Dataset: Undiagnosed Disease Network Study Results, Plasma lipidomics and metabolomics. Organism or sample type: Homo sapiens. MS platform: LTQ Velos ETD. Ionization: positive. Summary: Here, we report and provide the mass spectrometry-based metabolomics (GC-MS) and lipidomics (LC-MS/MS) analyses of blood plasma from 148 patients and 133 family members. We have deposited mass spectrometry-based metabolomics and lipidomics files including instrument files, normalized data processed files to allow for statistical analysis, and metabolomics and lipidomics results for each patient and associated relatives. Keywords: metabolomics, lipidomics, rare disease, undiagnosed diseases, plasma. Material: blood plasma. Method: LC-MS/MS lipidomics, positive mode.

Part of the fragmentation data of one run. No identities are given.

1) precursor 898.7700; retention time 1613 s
ABUNDANT, over 30%: 881.861 880.944 600.626
LESS ABUNDANT, 5 to 30%: 601.598 599.622
LOW ABUNDANCE, up to 5%: 598.604 602.579 863.875 603.594

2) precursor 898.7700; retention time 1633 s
ABUNDANT, over 30%: 881.840 576.577 577.560 575.612
LESS ABUNDANT, 5 to 30%: 881.000 625.586 624.595 600.576 601.573 599.573

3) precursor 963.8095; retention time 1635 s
ABUNDANT, over 30%: 878.804 945.914
LESS ABUNDANT, 5 to 30%: 655.539 946.891 945.191 903.832 877.859 927.837 928.931
LOW ABUNDANCE, up to 5%: 291.253

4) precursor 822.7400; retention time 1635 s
ABUNDANT, over 30%: 524.488 525.485 549.493 523.494 548.516 577.553 576.549 522.492 551.514 805.755

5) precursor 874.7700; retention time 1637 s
ABUNDANT, over 30%: 857.754 575.552 602.563 576.540 574.550 856.802 603.549 577.505
LESS ABUNDANT, 5 to 30%: 601.569 573.561

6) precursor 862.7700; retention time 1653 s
ABUNDANT, over 30%: 845.817 603.542 564.549 565.542 563.554 602.565 562.557
LESS ABUNDANT, 5 to 30%: 589.554 588.536 577.535

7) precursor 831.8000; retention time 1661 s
ABUNDANT, over 30%: 572.609 571.651 524.541 525.505
LESS ABUNDANT, 5 to 30%: 570.636 814.849 523.595 575.523
LOW ABUNDANCE, up to 5%: 813.823 603.576

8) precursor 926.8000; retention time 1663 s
ABUNDANT, over 30%: 909.891 604.618 605.634 603.634 908.882
LESS ABUNDANT, 5 to 30%: 626.604 627.601 625.613 624.603 628.622

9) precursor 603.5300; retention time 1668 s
ABUNDANT, over 30%: 265.279 320.322 319.309 339.314 321.314
LESS ABUNDANT, 5 to 30%: 528.491 546.545 263.286 266.242 247.263

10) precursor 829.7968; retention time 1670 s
ABUNDANT, over 30%: 570.547 523.472
LESS ABUNDANT, 5 to 30%: 225.221 272.296 95.085
LOW ABUNDANCE, up to 5%: 109.101 123.117

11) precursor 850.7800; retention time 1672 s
ABUNDANT, over 30%: 577.569 576.589 552.598 553.561 551.597
LESS ABUNDANT, 5 to 30%: 575.610 833.898 550.574 579.562 578.587

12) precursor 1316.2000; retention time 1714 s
ABUNDANT, over 30%: 1298.965 1298.102 1266.950 1256.330
LESS ABUNDANT, 5 to 30%: 934.059 1162.213 971.359 1280.143 666.222 1252.549

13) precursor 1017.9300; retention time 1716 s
ABUNDANT, over 30%: 369.384 649.649
LESS ABUNDANT, 5 to 30%: 647.654 493.482 565.548
LOW ABUNDANCE, up to 5%: 729.721 737.795

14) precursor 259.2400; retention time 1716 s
ABUNDANT, over 30%: 203.169 147.100 133.111 189.187 175.135 161.137 149.101 163.135
LESS ABUNDANT, 5 to 30%: 177.179 231.157

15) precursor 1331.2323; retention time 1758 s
ABUNDANT, over 30%: 680.725 673.686 1313.207 1292.694 1281.358 1314.084 1269.370 1216.806
LESS ABUNDANT, 5 to 30%: 974.915 1201.307

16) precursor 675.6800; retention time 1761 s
ABUNDANT, over 30%: 306.210 305.228 307.224
LESS ABUNDANT, 5 to 30%: 370.334
LOW ABUNDANCE, up to 5%: 369.325 371.349 658.404

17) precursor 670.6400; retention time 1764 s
ABUNDANT, over 30%: 652.610 371.345 370.452 653.536 303.315 369.380
LESS ABUNDANT, 5 to 30%: 425.315 523.527 635.471 283.341

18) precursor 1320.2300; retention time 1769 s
ABUNDANT, over 30%: 1302.380 1223.308
LESS ABUNDANT, 5 to 30%: 1284.633 1247.373 1203.424 1148.133 1046.121 1261.816 743.802 600.962

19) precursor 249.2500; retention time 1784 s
ABUNDANT, over 30%: 132.110
LESS ABUNDANT, 5 to 30%: 118.107 231.149

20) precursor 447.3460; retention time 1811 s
ABUNDANT, over 30%: 290.127 141.097 447.343 289.111 142.104 85.083
LESS ABUNDANT, 5 to 30%: 308.175 431.212 430.271 99.079

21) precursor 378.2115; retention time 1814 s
ABUNDANT, over 30%: 360.217 361.202 318.185 319.188
LESS ABUNDANT, 5 to 30%: 320.142 157.069 123.111 113.103 343.195 248.140

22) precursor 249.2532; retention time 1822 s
ABUNDANT, over 30%: 132.116
LESS ABUNDANT, 5 to 30%: 118.123 231.163

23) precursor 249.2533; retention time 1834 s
ABUNDANT, over 30%: 132.102
LESS ABUNDANT, 5 to 30%: 118.102 231.130

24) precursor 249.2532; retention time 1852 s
ABUNDANT, over 30%: 132.108 118.128
LESS ABUNDANT, 5 to 30%: 231.141

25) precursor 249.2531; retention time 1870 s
ABUNDANT, over 30%: 132.147
LESS ABUNDANT, 5 to 30%: 118.106 231.169

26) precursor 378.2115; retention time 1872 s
ABUNDANT, over 30%: 317.144 97.065 99.044 123.080 360.279 360.225 320.096 330.770 122.978 93.903

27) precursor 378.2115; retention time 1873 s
ABUNDANT, over 30%: 360.271 361.188
LESS ABUNDANT, 5 to 30%: 319.155 318.152 320.164 97.094 290.196 99.062 113.114 115.047

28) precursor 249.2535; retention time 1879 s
ABUNDANT, over 30%: 132.142
LESS ABUNDANT, 5 to 30%: 118.116 231.137

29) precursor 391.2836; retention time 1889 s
ABUNDANT, over 30%: 149.010 280.125 279.166 149.975 374.280 113.045
LESS ABUNDANT, 5 to 30%: 375.199 262.184 332.147 167.009

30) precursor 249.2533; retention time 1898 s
ABUNDANT, over 30%: 132.152
LESS ABUNDANT, 5 to 30%: 118.128 231.148

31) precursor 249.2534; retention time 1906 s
ABUNDANT, over 30%: 132.127
LESS ABUNDANT, 5 to 30%: 118.131 231.134

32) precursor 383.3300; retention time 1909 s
ABUNDANT, over 30%: 365.254 323.130 327.066
LESS ABUNDANT, 5 to 30%: 253.147 295.110 325.170 137.119 366.121 309.277 301.179

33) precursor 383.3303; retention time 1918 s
ABUNDANT, over 30%: 365.279 327.106
LESS ABUNDANT, 5 to 30%: 323.186 295.197 325.240 253.214 347.353 301.271 309.181 157.151

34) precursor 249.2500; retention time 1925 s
ABUNDANT, over 30%: 132.111
LESS ABUNDANT, 5 to 30%: 118.118 231.103

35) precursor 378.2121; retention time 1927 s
ABUNDANT, over 30%: 99.044 317.145 360.192 360.110 97.064 141.091 318.203 115.076 340.411 369.706

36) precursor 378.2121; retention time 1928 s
ABUNDANT, over 30%: 360.322 361.218 318.115 319.220
LESS ABUNDANT, 5 to 30%: 343.258 157.077 115.098 320.266 336.277 342.033

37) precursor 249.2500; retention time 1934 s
ABUNDANT, over 30%: 132.121
LESS ABUNDANT, 5 to 30%: 118.133 231.138

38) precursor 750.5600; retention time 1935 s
ABUNDANT, over 30%: 750.552 732.762 290.303 283.263 135.165 308.046 561.008 109.102 106.123 317.822

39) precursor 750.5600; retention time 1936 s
ABUNDANT, over 30%: 732.701 690.577 733.536 731.990
LESS ABUNDANT, 5 to 30%: 665.140 714.521 692.510 689.644 715.555 620.505

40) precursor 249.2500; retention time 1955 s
ABUNDANT, over 30%: 132.117
LESS ABUNDANT, 5 to 30%: 118.136 231.132
LOW ABUNDANCE, up to 5%: 189.107

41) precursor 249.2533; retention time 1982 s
ABUNDANT, over 30%: 132.104
LESS ABUNDANT, 5 to 30%: 118.114 231.089

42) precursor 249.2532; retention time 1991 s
ABUNDANT, over 30%: 132.129
LESS ABUNDANT, 5 to 30%: 118.126 231.153

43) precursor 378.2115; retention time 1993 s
ABUNDANT, over 30%: 360.281 360.220 109.102 99.044 320.190 123.079 115.075 164.105 319.166 279.180

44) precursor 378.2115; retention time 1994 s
ABUNDANT, over 30%: 360.245 361.214 319.208 318.143
LESS ABUNDANT, 5 to 30%: 157.083 343.205 342.201 115.121 99.108 337.150

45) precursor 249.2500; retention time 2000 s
ABUNDANT, over 30%: 132.158
LESS ABUNDANT, 5 to 30%: 231.146

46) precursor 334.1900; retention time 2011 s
ABUNDANT, over 30%: 215.128
LESS ABUNDANT, 5 to 30%: 104.992 123.080 316.226 99.044 316.186 274.180 241.790 115.075 169.086

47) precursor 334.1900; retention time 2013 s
ABUNDANT, over 30%: 316.155 317.182 215.162
LESS ABUNDANT, 5 to 30%: 274.110 99.054 288.171 157.090 236.158 299.239 101.100

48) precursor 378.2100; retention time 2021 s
ABUNDANT, over 30%: 319.164 317.149 360.188 337.129 233.080 141.091 296.138 115.076 360.260 176.004

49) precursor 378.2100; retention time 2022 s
ABUNDANT, over 30%: 360.322 361.275 319.155 318.177
LESS ABUNDANT, 5 to 30%: 320.177 99.068 343.215 115.081 97.128 290.347

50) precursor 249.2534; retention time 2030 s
ABUNDANT, over 30%: 132.145
LESS ABUNDANT, 5 to 30%: 118.137 231.158
